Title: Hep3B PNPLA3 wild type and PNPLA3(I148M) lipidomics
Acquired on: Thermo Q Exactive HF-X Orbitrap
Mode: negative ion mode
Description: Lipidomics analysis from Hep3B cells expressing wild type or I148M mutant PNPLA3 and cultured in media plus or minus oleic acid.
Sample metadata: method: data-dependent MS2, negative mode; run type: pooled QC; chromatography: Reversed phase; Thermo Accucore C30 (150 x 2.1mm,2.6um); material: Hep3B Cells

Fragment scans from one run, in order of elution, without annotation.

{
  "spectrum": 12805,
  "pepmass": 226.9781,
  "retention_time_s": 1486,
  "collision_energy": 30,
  "msms": [[68.9946, 15], [112.9845, 100]]
}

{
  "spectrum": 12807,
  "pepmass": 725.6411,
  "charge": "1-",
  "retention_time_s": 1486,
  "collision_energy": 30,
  "msms": [[133.0825, 12], [210.8445, 28], [210.8539, 100], [210.8691, 35], [213.2257, 14], [302.8226, 26], [302.8416, 24], [342.2938, 12], [456.5470, 13], [512.1599, 15], [569.6364, 12], [608.0265, 12]]
}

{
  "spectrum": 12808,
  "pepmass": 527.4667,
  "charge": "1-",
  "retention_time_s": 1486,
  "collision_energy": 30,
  "msms": [[51.0142, 20], [53.0338, 20], [56.0115, 22], [93.0166, 38], [97.0667, 23], [302.8329, 36], [354.3901, 25], [356.7139, 25], [403.9875, 27], [527.4662, 100]]
}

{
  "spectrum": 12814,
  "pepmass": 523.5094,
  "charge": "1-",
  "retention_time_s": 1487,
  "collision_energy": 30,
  "msms": [[57.0050, 32], [187.1355, 30], [210.8408, 35], [210.8617, 100], [210.8828, 49], [264.1274, 36], [300.2690, 35], [302.8237, 45], [523.5114, 55]]
}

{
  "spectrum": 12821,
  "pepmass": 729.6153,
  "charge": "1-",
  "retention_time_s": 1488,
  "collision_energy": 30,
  "msms": [[60.0718, 99], [91.9243, 87], [142.1873, 76], [149.0213, 86], [184.1992, 81], [209.8075, 87], [317.6942, 87], [525.1339, 80], [619.7771, 100]]
}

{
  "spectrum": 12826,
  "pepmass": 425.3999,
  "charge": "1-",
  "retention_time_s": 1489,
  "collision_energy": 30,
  "msms": [[59.0126, 97], [256.8971, 74], [302.8258, 100], [330.1703, 72], [330.9504, 74], [357.4351, 65], [365.9424, 75]]
}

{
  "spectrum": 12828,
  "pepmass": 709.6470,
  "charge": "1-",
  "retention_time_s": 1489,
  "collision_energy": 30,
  "msms": [[62.0613, 38], [112.9843, 26], [147.1667, 23], [158.1396, 29], [302.8353, 100], [351.4210, 23], [359.2398, 29], [450.7110, 25], [455.9650, 23], [486.1905, 27], [581.9330, 25], [599.4941, 26], [622.6440, 30], [701.9727, 31]]
}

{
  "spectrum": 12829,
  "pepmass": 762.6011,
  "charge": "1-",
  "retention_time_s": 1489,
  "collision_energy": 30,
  "msms": [[61.9871, 18], [69.0619, 10], [69.0643, 10], [152.8857, 10], [153.0646, 11], [211.7520, 100], [290.0380, 11], [295.8912, 12], [302.8344, 23], [308.7271, 12], [461.7172, 13], [567.4678, 12]]
}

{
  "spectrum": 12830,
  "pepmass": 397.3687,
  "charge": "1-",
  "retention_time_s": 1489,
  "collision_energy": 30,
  "msms": [[63.9282, 65], [66.9754, 67], [86.0296, 61], [87.9495, 66], [168.1424, 78], [196.0192, 59], [235.7789, 67], [254.9193, 64], [302.9490, 67], [345.0411, 57], [394.8387, 67], [397.3714, 100]]
}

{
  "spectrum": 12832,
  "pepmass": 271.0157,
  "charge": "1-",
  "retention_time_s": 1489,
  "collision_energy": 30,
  "msms": [[59.9520, 5], [62.0100, 6], [68.9946, 7], [74.1001, 5], [99.1012, 5], [112.9844, 100], [207.8638, 5], [210.9949, 34], [211.0076, 18]]
}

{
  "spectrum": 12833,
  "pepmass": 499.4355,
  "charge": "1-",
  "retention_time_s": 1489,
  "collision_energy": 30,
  "msms": [[75.0952, 26], [93.0166, 46], [216.1102, 27], [296.3111, 26], [302.8256, 27], [366.1319, 33], [499.4345, 100]]
}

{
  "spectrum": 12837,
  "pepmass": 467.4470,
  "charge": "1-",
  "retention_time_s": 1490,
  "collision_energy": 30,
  "msms": [[59.0127, 28], [62.0564, 20], [110.9305, 25], [264.0493, 20], [302.8322, 100], [308.8025, 22], [467.4451, 30]]
}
